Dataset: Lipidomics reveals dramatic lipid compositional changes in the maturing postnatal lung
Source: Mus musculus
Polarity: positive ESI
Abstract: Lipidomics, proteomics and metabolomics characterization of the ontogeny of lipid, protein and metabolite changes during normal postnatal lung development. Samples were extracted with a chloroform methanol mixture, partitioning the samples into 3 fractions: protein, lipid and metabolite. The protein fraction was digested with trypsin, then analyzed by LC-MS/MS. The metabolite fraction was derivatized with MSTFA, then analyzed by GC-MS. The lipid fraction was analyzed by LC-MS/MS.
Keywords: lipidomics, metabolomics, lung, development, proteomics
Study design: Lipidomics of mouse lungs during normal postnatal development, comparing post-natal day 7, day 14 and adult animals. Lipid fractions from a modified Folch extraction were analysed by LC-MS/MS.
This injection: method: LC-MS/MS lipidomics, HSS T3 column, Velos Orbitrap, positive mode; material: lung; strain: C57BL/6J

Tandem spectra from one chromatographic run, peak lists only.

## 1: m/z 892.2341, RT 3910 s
429.0212 100, 355.0356 49, 340.9599 26, 280.9904 11, 832.6422 9, 503.0436 8
183.9966 8, 266.9108 6, 751.6873 5, 750.7081 5, 415.1029 4, 324.8929 3
221.0284 3, 429.7451 3

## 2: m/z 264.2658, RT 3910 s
204.1155 100, 246.2577 31, 178.1046 24, 81.9854 12, 135.1126 11, 221.2708 8
182.1015 7, 207.1134 6, 247.2746 6, 121.1256 6, 222.0984 6, 107.1093 5
192.0360 4, 164.0736 4

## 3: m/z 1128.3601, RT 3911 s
502.5613 100, 949.0840 96, 504.2076 90, 1051.1996 89, 1109.9330 89, 1111.0406 75
475.3202 65, 741.7550 53, 506.5002 52, 816.7061 49, 1111.9691 46, 505.4352 44
495.3590 43, 498.2447 42

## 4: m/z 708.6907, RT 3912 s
184.0719 100, 185.0756 23, 411.3423 11, 186.0766 10, 491.4078 10, 551.3259 9
519.4333 8, 607.3823 8, 435.3448 7, 495.2646 7, 463.3830 6, 95.0853 5
409.3271 5, 523.4670 4

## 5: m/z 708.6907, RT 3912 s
523.4744 100, 663.4491 75, 495.4350 71, 411.3352 60, 650.6744 57, 491.5146 51
435.3646 42, 632.6890 39, 184.0871 37, 463.4377 29, 519.5481 27, 409.3689 26
467.4871 20, 691.6812 18

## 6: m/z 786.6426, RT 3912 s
769.6375 100, 489.4150 39, 440.3695 30, 599.5287 26, 184.0131 23, 441.3837 21
439.3855 16, 597.5206 15, 392.3046 14, 491.4379 11, 768.7544 9, 751.6521 8
364.2820 5, 395.3434 5

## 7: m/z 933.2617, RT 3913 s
184.0720 100, 808.0583 7, 197.9855 7, 202.0420 7, 264.2646 7, 109.0422 6
651.6729 6, 625.1602 6, 189.9950 6, 587.0300 6, 543.8080 6, 473.2220 6
164.8424 5, 258.7485 5

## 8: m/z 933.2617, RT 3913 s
915.6779 100, 914.6829 42, 676.5065 36, 899.7875 24, 653.5791 21, 631.4998 21
615.5236 19, 898.6871 18, 872.7205 17, 873.6051 17, 647.4775 16, 675.5554 16
651.6393 15, 900.7983 15

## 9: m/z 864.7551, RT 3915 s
184.0719 100, 146.9807 20, 681.6447 16, 681.5513 11, 659.5884 8, 805.6409 4
124.9990 3, 805.5281 2, 680.6298 2, 185.0750 1, 95.0845 1

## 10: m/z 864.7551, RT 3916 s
805.5912 100, 681.5675 14, 591.5033 12, 590.5341 8, 577.5890 8, 804.9589 7
184.0000 7, 723.6035 7, 566.5470 7, 567.5039 6, 806.6664 6, 563.4777 5
576.5580 5, 847.7706 4

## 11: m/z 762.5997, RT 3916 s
745.6259 100, 184.0178 89, 573.5200 13, 440.4688 12, 545.4769 12, 744.8368 10
575.5112 10, 727.6915 9, 466.4261 9, 467.3756 9, 517.4762 9, 439.4382 8
544.4534 8, 441.4879 8

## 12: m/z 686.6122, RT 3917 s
469.4269 100, 468.4417 72, 441.4035 40, 440.3952 36, 467.4464 23, 439.3861 12
497.4508 10, 496.5382 6, 668.6208 5, 667.6290 4, 431.1061 4, 630.6024 4
612.5728 3, 611.7274 3

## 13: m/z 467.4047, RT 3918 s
211.0947 100, 183.0628 79, 109.0348 40, 123.0839 16, 137.0809 10, 165.1593 9
212.0748 7, 193.2050 5, 151.1552 3, 449.3817 3, 450.3798 2, 110.0020 2
184.1523 1, 125.1316 1

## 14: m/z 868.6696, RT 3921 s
184.0158 100, 727.6964 17, 683.6631 8, 809.5874 4, 611.5177 4, 850.7808 3
612.5757 2, 604.5254 2, 587.4714 2, 588.4805 1, 726.5854 1, 851.7981 1
580.4404 1, 584.4886 1

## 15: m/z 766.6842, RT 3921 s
100.1114 100, 184.0717 37, 625.5098 2, 264.2671 2, 649.8871 1, 225.0463 1
174.1353 1, 109.0992 1, 335.0346 1, 646.7947 1

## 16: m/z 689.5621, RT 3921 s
689.5573 100, 489.3915 94, 461.3437 54, 517.4206 28, 467.4139 15, 490.3843 13
433.3305 9, 439.3539 8, 462.3502 7, 518.3977 5, 495.4342 4, 468.4696 2
440.2808 2, 434.2908 1

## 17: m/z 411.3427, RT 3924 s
183.1357 100, 155.0809 89, 95.0780 27, 109.0612 26, 137.0686 8, 216.9958 6
165.1040 6, 123.0561 6, 393.3128 4, 81.0703 2, 211.1800 2, 394.2791 2
369.2490 2, 365.3589 1

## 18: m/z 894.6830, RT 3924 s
184.0210 100, 709.6246 41, 753.6681 25, 615.5851 21, 621.5856 14, 429.0206 13
431.2291 13, 613.6609 9, 430.1378 9, 638.5756 9, 637.6180 9, 835.6801 9
357.1173 9, 343.0447 8

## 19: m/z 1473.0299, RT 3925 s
873.5270 100, 874.5325 88, 1413.5408 58, 871.6112 54, 600.5935 44, 599.5408 38
876.2610 33, 804.7344 25, 728.8768 22, 1113.0735 21, 601.6418 20, 557.7027 17
878.4285 17, 1307.2441 16

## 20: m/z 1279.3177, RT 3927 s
341.0974 100, 1262.1244 88, 342.0781 62, 429.0241 61, 355.0687 60, 280.9514 60
325.0388 59, 1220.3663 57, 371.1314 52, 447.0251 45, 445.0719 45, 266.9629 38
446.0063 37, 300.1954 31

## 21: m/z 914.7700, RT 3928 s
601.5298 100, 617.5513 80, 615.5405 73, 897.7804 38, 599.5203 30, 879.7175 20
855.6248 16, 914.7664 10, 641.5778 10, 896.7570 8, 616.5624 7, 856.5410 6
627.6498 6, 591.5941 5

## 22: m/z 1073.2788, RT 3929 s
237.0774 100, 238.0778 39, 239.0739 25, 223.0610 6, 311.0930 4, 240.0750 4
163.0594 4, 815.6786 3, 106.8616 3, 298.3011 2, 945.5917 2, 312.0919 2
611.4973 2, 582.5512 2

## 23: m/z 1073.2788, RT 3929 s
237.0266 100, 238.0375 49, 239.0124 32, 355.0215 22, 356.0729 17, 371.1578 17
312.0284 13, 311.0635 11, 313.1469 10, 239.9197 10, 385.0993 10, 281.0086 10
357.0223 10, 430.1337 9

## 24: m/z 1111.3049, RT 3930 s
1092.9767 100, 1094.0548 87, 970.9940 72, 969.7649 60, 502.4199 56, 1051.8339 49
506.4230 48, 1023.1942 48, 529.2665 38, 1050.7618 36, 561.6072 35, 501.4128 34
765.3586 34, 724.4825 32

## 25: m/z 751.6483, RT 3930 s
364.2217 100, 365.2180 82, 733.6272 66, 391.3365 56, 627.5839 47, 387.3397 38
388.3446 35, 390.2987 25, 413.3107 17, 610.5731 15, 366.6564 14, 734.5585 12
692.5519 12, 525.6481 11

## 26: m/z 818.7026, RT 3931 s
184.0720 100, 185.0756 24, 186.0762 13, 124.9990 4, 187.0796 1

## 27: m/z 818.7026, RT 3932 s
184.0274 100, 184.9872 29, 800.8203 21, 186.0042 14, 677.7175 3, 799.9124 3
187.0160 2

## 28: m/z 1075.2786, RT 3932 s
237.0774 100, 239.0742 52, 238.0784 47, 240.0750 12, 223.0610 8, 482.2655 5
163.0579 4, 798.1953 4, 810.8801 4, 425.9152 4, 636.5464 4, 500.3337 4
312.0972 4, 225.0546 4

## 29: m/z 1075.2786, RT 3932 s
236.9810 100, 239.0271 70, 237.9521 65, 311.0736 24, 313.0669 24, 312.0904 24
240.0938 23, 355.9858 18, 372.0708 16, 358.0979 15, 314.1124 13, 373.0818 13
282.0849 13, 430.2617 12

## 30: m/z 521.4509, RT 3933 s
265.1462 100, 183.1812 51, 237.1398 31, 247.1775 29, 211.1700 21, 321.2923 20
257.2275 18, 109.0824 17, 285.2372 16, 135.0273 12, 447.3995 11, 149.0484 10
503.4774 10, 123.1422 9

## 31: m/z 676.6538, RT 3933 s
676.6448 100, 184.0720 20, 292.2972 15, 262.2509 13, 658.6446 6, 313.2749 5
331.2881 4, 95.0859 4, 572.6385 4, 132.1627 4, 313.3868 4, 611.6072 4
130.8336 3

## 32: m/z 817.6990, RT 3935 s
184.0042 100, 799.7872 22, 185.0099 20, 186.0014 6, 676.6725 4, 798.8224 4
817.6875 1

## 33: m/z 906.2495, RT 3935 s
355.0676 100, 359.0257 97, 299.0595 53, 221.0827 53, 149.0438 46, 225.0412 43
341.0156 40, 239.0931 37, 285.0077 35, 429.0855 29, 281.0492 28, 167.0542 17
415.0338 17, 400.9815 13

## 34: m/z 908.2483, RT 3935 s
359.0255 100, 355.0671 92, 299.0592 72, 149.0437 71, 221.0826 70, 225.0409 65
357.0652 56, 239.0930 52, 361.0235 50, 360.0260 47, 356.0681 44, 341.0150 40
285.0077 39, 281.0489 32

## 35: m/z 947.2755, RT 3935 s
929.8668 100, 736.7952 56, 597.2617 47, 641.6881 46, 692.5605 40, 691.6428 40
713.5864 40, 617.4935 39, 387.3154 36, 690.4089 34, 642.5123 33, 930.7775 28
663.7875 25, 507.7947 24

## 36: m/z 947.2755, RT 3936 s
690.5681 100, 386.2488 89, 915.7155 50, 929.8810 48, 617.5958 48, 928.8108 46
691.4916 38, 575.4751 29, 264.1167 26, 616.5297 26, 646.5685 25, 823.8295 24
674.5590 20, 797.7517 20

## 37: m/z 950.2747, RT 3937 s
931.8224 100, 667.5673 37, 783.5601 33, 922.1552 32, 841.5725 22, 645.7095 22
918.6216 22, 641.5090 20, 933.7791 19, 331.2915 18, 643.7973 17, 389.3526 17
333.3547 16, 571.5336 15

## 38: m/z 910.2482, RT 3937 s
357.0652 100, 361.0234 98, 149.0437 97, 221.0827 77, 355.0672 73, 359.0263 68
225.0412 66, 360.0260 64, 299.0592 57, 356.0683 54, 239.0929 48, 301.0575 45
285.0075 39, 223.0789 36

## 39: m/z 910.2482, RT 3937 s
431.0771 100, 432.0701 51, 357.0347 47, 429.0847 46, 430.0782 46, 433.1614 34
355.0626 30, 343.0669 29, 356.0696 28, 358.0430 20, 341.9337 16, 340.9835 13
893.2218 12, 359.0825 11

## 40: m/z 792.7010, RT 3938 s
100.1115 100, 184.0719 89, 185.0757 11, 186.0761 7, 95.0847 3, 124.9985 2
105.0691 2, 91.0536 2, 585.8430 2, 109.0998 2, 651.5232 2, 670.5759 1
256.2372 1, 215.8799 1

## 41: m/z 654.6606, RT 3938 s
636.6518 100, 285.2961 23, 284.2927 16, 267.2857 12, 369.3893 11, 266.2822 10
286.2993 9, 370.3925 7, 618.6415 6, 368.3867 5, 268.2890 4, 303.3059 3
95.0849 3, 302.3029 2

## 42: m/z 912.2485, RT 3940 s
357.0646 100, 361.0238 97, 149.0437 70, 221.0821 61, 359.0560 55, 301.0573 54
225.0407 50, 362.0249 49, 363.0219 48, 358.0650 47, 223.0788 47, 360.0266 47
287.0046 44, 299.0595 43

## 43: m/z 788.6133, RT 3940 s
184.0379 100, 771.6558 62, 647.6207 26, 440.3809 15, 439.4514 10, 599.5458 10
770.6698 10, 441.4613 9, 571.5258 8, 570.4843 7, 466.4397 5, 185.0083 5
543.5219 5, 467.4714 5

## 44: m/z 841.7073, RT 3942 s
184.0267 100, 823.7585 29, 782.6760 9, 656.6182 7, 513.4594 5, 561.5157 4
669.5961 3, 781.7112 2, 537.4268 1, 824.5808 1, 794.6473 1, 562.5178 1

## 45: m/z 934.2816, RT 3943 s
917.7053 100, 918.9775 68, 429.2463 48, 875.6746 36, 355.0923 33, 838.9470 31
589.5868 31, 655.3955 29, 623.4868 28, 916.6680 24, 899.0519 23, 637.4291 21
615.6636 21, 899.6993 20

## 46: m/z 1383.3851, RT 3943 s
1334.3691 100, 1333.2502 46, 429.1270 26, 1348.1805 23, 430.1683 16, 1317.8392 15
355.1600 12, 1365.3116 12, 1022.4020 8, 722.9077 7, 356.1596 7, 963.1520 7
1318.4812 7, 1242.0935 6

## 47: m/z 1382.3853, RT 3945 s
1333.4180 100, 1332.7660 77, 1347.3948 45, 355.2133 35, 503.2645 30, 429.2194 24
906.2072 20, 341.1213 17, 1042.7086 17, 415.0867 14, 429.9413 13, 1316.0028 13
1205.2489 12, 1350.4420 8

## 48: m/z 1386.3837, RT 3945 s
1336.8597 100, 1337.6106 56, 1369.2606 40, 326.7713 29, 1351.3683 29, 969.9797 25
1312.4460 20, 429.1252 20, 371.1838 18, 302.3300 16, 1335.6682 15, 1099.4619 15
979.5601 13, 580.0908 12

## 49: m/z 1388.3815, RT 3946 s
1388.3970 100, 1339.3499 11, 1338.2721 2, 507.9655 2, 1269.3195 2, 343.0719 2
1050.6952 1, 1340.2452 1, 432.1788 1, 355.0917 1, 505.1053 1, 1353.2386 1
431.2159 1, 1371.0741 1

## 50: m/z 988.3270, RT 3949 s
643.6930 100, 971.9468 90, 644.5540 76, 945.6589 54, 735.4486 49, 600.5230 48
869.9955 39, 580.7555 39, 805.7909 37, 661.6351 32, 972.9692 31, 660.5023 30
664.5811 30, 706.6780 29

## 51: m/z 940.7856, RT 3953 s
923.7135 100, 625.6233 70, 905.8282 68, 667.5541 67, 881.6852 33, 593.4911 27
577.5283 27, 643.5947 25, 619.6179 24, 594.6271 24, 617.5833 21, 595.4854 19
641.5193 17, 627.6422 15

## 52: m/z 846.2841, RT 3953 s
225.0410 100, 221.0826 93, 184.0718 79, 239.0930 59, 149.0437 59, 299.0593 50
281.0489 25, 167.0541 23, 185.0750 10, 124.9994 7, 285.0077 7, 209.0096 6
295.1007 6, 355.0670 6

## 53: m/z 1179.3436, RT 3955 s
1130.2793 100, 1129.5953 24, 905.2061 3, 906.3860 3, 907.2882 3, 908.1589 2
1116.2334 1, 1115.2644 1

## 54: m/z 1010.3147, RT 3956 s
237.0387 100, 310.9949 15, 371.0024 11, 445.0634 9, 355.0383 9, 533.0748 9
429.0794 8, 755.2322 8, 280.9500 8, 681.2786 8, 341.0271 7, 459.1504 7
607.2037 5, 385.0471 5

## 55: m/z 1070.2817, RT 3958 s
237.0218 100, 238.0067 36, 355.0952 30, 371.0930 17, 608.2771 16, 281.0746 15
503.1458 13, 312.0937 11, 340.9821 11, 311.0527 11, 1038.2119 11, 429.1301 11
356.1379 10, 460.2405 8

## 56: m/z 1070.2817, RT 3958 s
236.9728 100, 355.0193 31, 311.0353 21, 429.0309 20, 280.9946 17, 503.1190 13
341.0040 11, 371.0189 9, 607.2242 8, 385.1113 7, 1037.3015 7, 533.1374 6
445.1617 6, 459.1779 5

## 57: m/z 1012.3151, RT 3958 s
237.0774 100, 238.0777 23, 239.0749 21, 223.0623 8, 225.0405 5, 550.6124 4
311.0969 4, 207.0664 3, 104.8556 3, 994.0373 3, 138.1059 3, 593.6630 3
324.2312 2, 593.6954 2

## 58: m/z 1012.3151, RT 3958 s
236.9890 100, 239.0156 26, 237.9608 25, 311.1961 16, 534.9203 9, 371.1947 9
683.2589 8, 207.0414 7, 355.0751 7, 356.1351 6, 445.0995 5, 533.4482 5
312.0049 5, 980.5691 5

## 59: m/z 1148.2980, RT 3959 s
237.0776 100, 239.0744 36, 238.0786 32, 240.0753 6, 223.0619 6, 311.0969 4
225.0578 3, 312.0969 3, 224.0625 3, 355.0744 3, 471.3939 2, 276.7223 2
910.7600 2, 841.1162 2

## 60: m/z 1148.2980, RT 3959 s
236.9856 100, 355.1320 41, 238.0704 33, 357.1637 24, 431.0862 23, 238.9432 22
430.1941 20, 312.0337 20, 311.0750 19, 356.1738 14, 268.9755 13, 385.2247 13
313.0626 13, 281.1033 12
